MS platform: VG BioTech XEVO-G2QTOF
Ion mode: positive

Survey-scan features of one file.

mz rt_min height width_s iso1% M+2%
166.085 2.28 2.7e2 2 - -
121.084 2.28 1.3e2 3 - -
121.081 2.30 1.1e2 3 - -
234.113 2.42 1.7e2 1 - -
163.039 2.42 8.5e2 3 13 -
135.043 2.42 1.9e2 2 - -
251.139 2.42 8.1e2 2 - -
145.028 2.43 3.0e2 3 - -
117.033 2.43 1.5e2 2 - -
164.050 2.43 7.2e1 2 - -
72.083 2.43 9.9e1 1 - -
89.037 2.43 8.5e1 1 - -
252.141 2.44 1.6e2 2 - -
234.111 2.44 2.2e2 2 - -
72.081 2.45 4.9e1 2 - -
710.216 2.65 5.6e1 3 - -
163.038 2.65 8.2e2 3 - -
178.058 2.69 6.4e1 2 - -
117.034 2.70 1.9e2 2 - -
89.107 2.70 1.4e2 2 - -
691.181 2.75 1.5e2 1 - -
517.141 2.76 6.8e1 1 - -
709.203 2.76 7.5e1 2 - -
499.134 2.76 7.5e1 1 - -
269.080 2.76 4.1e1 2 - -
447.112 2.76 8.3e1 2 - -
273.063 2.77 1.2e2 1 - -
691.176 2.84 1.6e2 3 34 -
499.145 2.84 2.0e1 3 - -
711.212 2.84 3.9e1 2 - -
517.128 2.85 1.1e2 2 - -
709.199 2.85 3.9e2 1 - -
163.038 2.86 6.6e2 3 - -
337.090 2.86 1.8e2 3 - -
447.110 2.87 6.0e2 4 21 -
355.104 2.87 7.1e1 3 - -
449.124 2.87 6.5e1 3 - -
295.065 2.88 8.2e1 3 - -
279.063 2.88 5.5e1 2 - -
499.124 2.88 3.0e2 3 29 -
273.066 2.88 1.0e2 2 - -
175.060 2.89 6.5e1 5 - -
273.056 2.90 9.1e1 2 - -
447.116 2.91 5.1e2 5 - -
465.107 2.96 3.7e2 4 - -
304.050 2.96 1.4e2 3 - -
627.150 2.97 9.0e1 2 - -
163.038 3.09 4.9e3 4 10 -
135.043 3.09 1.4e3 4 - -
117.033 3.09 1.3e3 4 7 -
107.048 3.09 2.1e2 4 - -
79.051 3.09 7.3e1 4 - -
145.028 3.10 1.8e3 4 8 -
89.038 3.11 7.9e2 5 9 -
146.028 3.13 5.3e1 2 - -
135.047 3.17 1.2e2 2 - -
145.026 3.24 8.2e1 2 - -
163.042 3.27 1.4e2 1 - -
163.038 3.39 1.4e3 4 13 -
135.044 3.39 5.9e2 3 - -
89.037 3.39 2.8e2 4 - -
146.033 3.39 1.0e2 2 - -
164.039 3.40 1.4e2 3 - -
145.027 3.41 6.4e2 2 - -
89.041 3.42 2.3e2 2 - -
117.033 3.42 3.6e2 3 - -
140.106 3.45 3.9e2 2 - -
112.074 3.45 3.1e2 1 - -
96.079 3.45 1.2e2 1 - -
86.096 3.53 1.1e3 2 7 -
235.181 3.54 1.3e3 2 - -
803.196 3.66 5.8e1 3 - -
932.238 3.66 4.8e2 2 60 -
933.288 3.67 6.0e1 1 - -
179.051 3.67 2.9e1 1 - -
933.233 3.68 2.5e2 5 - -
857.204 3.68 3.5e1 1 - -
932.256 3.68 5.0e2 2 - -
803.210 3.68 6.4e1 1 - -
935.257 3.69 7.8e1 1 - -
834.283 3.69 4.1e1 2 - -
932.232 3.71 3.5e2 3 - -
179.049 3.72 5.6e1 2 - -
819.271 3.73 2.3e1 2 - -
916.253 3.73 6.0e2 2 56 -
788.203 3.73 1.1e2 1 - -
916.237 3.74 1.0e3 1 - -
494.195 3.74 3.7e1 2 - -
836.323 3.74 2.1e1 1 - -
818.306 3.75 7.9e1 2 - -
224.162 3.78 1.6e3 3 10 -
124.111 3.81 4.0e2 4 - -
93.069 3.81 8.3e1 5 - -
630.208 3.88 1.5e2 2 - -
649.216 3.89 1.5e2 1 - -
303.050 3.92 2.1e3 3 12 -
611.166 3.92 2.7e2 3 44 -
303.049 4.07 4.0e3 2 20 -
288.058 4.12 2.5e3 3 14 -
153.019 4.12 1.9e2 5 - -
286.047 4.14 7.6e1 5 - -
287.027 4.15 6.3e1 2 - -
449.098 4.18 4.3e2 1 - -
611.167 4.29 4.6e1 2 - -
609.161 4.30 4.2e2 2 - -
609.172 4.34 1.2e2 2 - -
648.213 4.42 8.0e2 2 - -
509.182 4.42 1.9e2 3 - -
649.207 4.43 1.5e2 3 - -
609.164 4.43 7.1e1 2 - -
649.223 4.44 1.7e2 2 13 -
630.211 4.44 3.9e1 2 - -
649.236 4.45 9.5e1 3 - -
463.117 4.58 1.3e2 2 - -
301.069 4.59 5.6e2 1 18 -
614.211 4.67 7.7e1 2 - -
122.028 4.67 6.8e1 3 - -
632.215 4.68 5.0e2 1 26 -
818.290 4.73 4.6e2 2 - -
179.043 4.73 7.1e1 1 - -
820.286 4.75 1.4e2 2 - -
651.221 4.77 3.7e1 1 - -
122.024 4.78 1.2e2 3 - -
649.230 4.78 2.8e2 3 - -
648.213 4.79 2.0e3 3 35 9
509.197 4.79 1.1e2 3 - -
491.167 4.79 7.3e1 5 - -
834.277 4.83 2.7e3 1 37 -
179.047 4.84 1.2e2 2 - -
836.267 4.85 2.1e2 2 - -
145.058 4.85 2.0e2 2 - -
649.200 4.89 1.6e2 2 - -
122.026 4.89 1.1e2 2 - -
217.083 4.91 9.2e1 2 - -
778.252 4.92 1.4e2 2 - -
834.282 4.96 3.3e2 2 - -
837.275 4.97 3.9e1 2 - -
179.048 4.97 2.7e1 3 - -
834.303 4.97 1.6e2 1 - -
834.249 4.99 1.1e2 2 - -
509.178 5.07 1.8e2 4 - -
527.185 5.09 6.0e1 4 - -
289.107 5.09 2.0e1 4 - -
819.294 5.17 3.1e2 2 - -
483.203 5.25 8.6e1 6 - -
465.194 5.32 2.6e2 3 - -
494.180 5.32 1.8e2 4 - -
475.184 5.32 1.7e2 4 - -
475.163 5.32 1.1e2 5 - -
466.190 5.33 6.8e1 3 - -
493.184 5.33 2.7e2 6 - -
591.152 5.34 5.1e2 5 45 -
494.193 5.35 1.1e2 7 - -
451.176 5.35 8.9e1 4 - -
565.193 5.43 8.1e1 2 - -
482.174 5.51 5.4e1 3 - -
509.178 5.54 4.0e2 5 - -
463.184 5.54 6.0e1 6 - -
527.189 5.55 1.2e3 6 40 8
499.188 5.56 9.4e1 5 - -
528.181 5.56 2.5e2 4 - -
485.172 5.56 6.2e1 4 - -
529.206 5.56 5.1e1 3 - -
510.184 5.57 1.7e2 2 - -
509.176 5.70 6.1e1 3 - -
509.190 5.71 1.3e2 2 - -
511.186 5.73 8.6e1 2 - -
579.192 5.77 7.3e1 2 - -
597.196 5.79 3.0e2 3 - -
125.095 5.79 6.1e1 3 - -
125.056 5.79 5.4e1 3 - -
159.078 5.85 2.1e1 4 - -
484.221 5.86 1.4e2 4 - -
483.202 5.87 1.4e3 5 27 -
511.204 5.87 2.0e2 2 - -
591.152 5.87 7.6e1 7 - -
611.157 5.88 6.7e1 6 - -
609.165 5.89 5.6e2 5 - -
592.166 5.89 2.3e1 4 - -
465.202 5.90 1.5e2 2 - -
484.196 5.91 2.0e2 7 - -
610.183 5.91 8.4e1 4 - -
493.207 5.92 7.4e1 7 - -
483.198 5.96 3.2e2 3 35 -
491.165 6.02 1.5e2 3 - -
509.183 6.34 9.1e1 3 - -
509.172 6.34 2.1e2 3 - -
493.183 6.61 4.2e2 4 - -
465.166 6.65 1.0e2 4 - -
491.170 6.66 8.9e1 1 - -
529.211 6.67 1.0e2 1 - -
509.173 6.68 8.1e1 2 - -
494.183 7.71 1.2e2 2 - -
475.181 7.71 1.2e2 1 - -
511.198 7.72 8.7e2 3 - -
493.194 7.72 4.5e2 2 42 -
513.197 7.73 1.4e2 2 - -
475.174 7.73 1.6e2 2 - -
512.203 7.75 2.7e2 4 - -
494.174 7.75 7.4e1 2 - -
